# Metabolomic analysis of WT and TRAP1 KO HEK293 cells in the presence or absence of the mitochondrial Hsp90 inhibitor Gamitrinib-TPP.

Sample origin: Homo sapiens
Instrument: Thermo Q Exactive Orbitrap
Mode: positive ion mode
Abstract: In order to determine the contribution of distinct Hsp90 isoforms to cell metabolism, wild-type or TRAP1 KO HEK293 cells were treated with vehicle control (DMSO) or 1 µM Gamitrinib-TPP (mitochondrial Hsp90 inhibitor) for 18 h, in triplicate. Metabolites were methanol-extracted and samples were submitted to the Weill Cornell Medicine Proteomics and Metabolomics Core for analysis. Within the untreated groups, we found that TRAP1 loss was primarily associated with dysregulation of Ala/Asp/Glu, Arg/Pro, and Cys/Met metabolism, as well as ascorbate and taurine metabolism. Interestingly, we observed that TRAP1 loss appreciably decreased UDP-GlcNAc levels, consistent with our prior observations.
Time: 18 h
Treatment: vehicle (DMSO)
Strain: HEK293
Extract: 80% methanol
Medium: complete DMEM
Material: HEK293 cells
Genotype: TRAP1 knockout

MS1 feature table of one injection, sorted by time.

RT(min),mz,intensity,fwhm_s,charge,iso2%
21.66,462.146,3.7e4,10,-,-
21.66,150.079,3.6e4,8,-,-
21.66,143.143,3.4e4,10,-,-
21.68,91.057,2.3e5,19,-,-
21.68,153.127,1.9e5,18,-,-
21.68,144.065,1.4e5,15,-,-
21.68,189.087,1.1e5,6,-,-
21.68,229.118,8.9e4,5,-,-
21.68,87.044,8.2e4,17,-,-
21.68,128.115,4.9e4,15,-,-
21.68,197.128,4.4e4,12,-,-
21.68,185.154,4.0e4,15,-,-
21.68,79.021,3.7e4,19,-,-
21.68,79.042,3.2e4,18,-,-
21.68,137.091,2.9e4,9,-,-
22.30,84.081,2.8e4,5,-,-
22.30,114.073,1.6e4,8,-,-
22.30,87.081,1.5e4,8,-,-
23.12,84.081,1.5e4,11,-,-
24.02,84.081,5.2e4,10,1,-
24.02,87.080,3.2e4,10,1,-
24.02,114.073,2.8e4,11,-,-
24.02,101.096,2.3e4,11,-,-
24.02,124.087,1.5e4,10,-,-
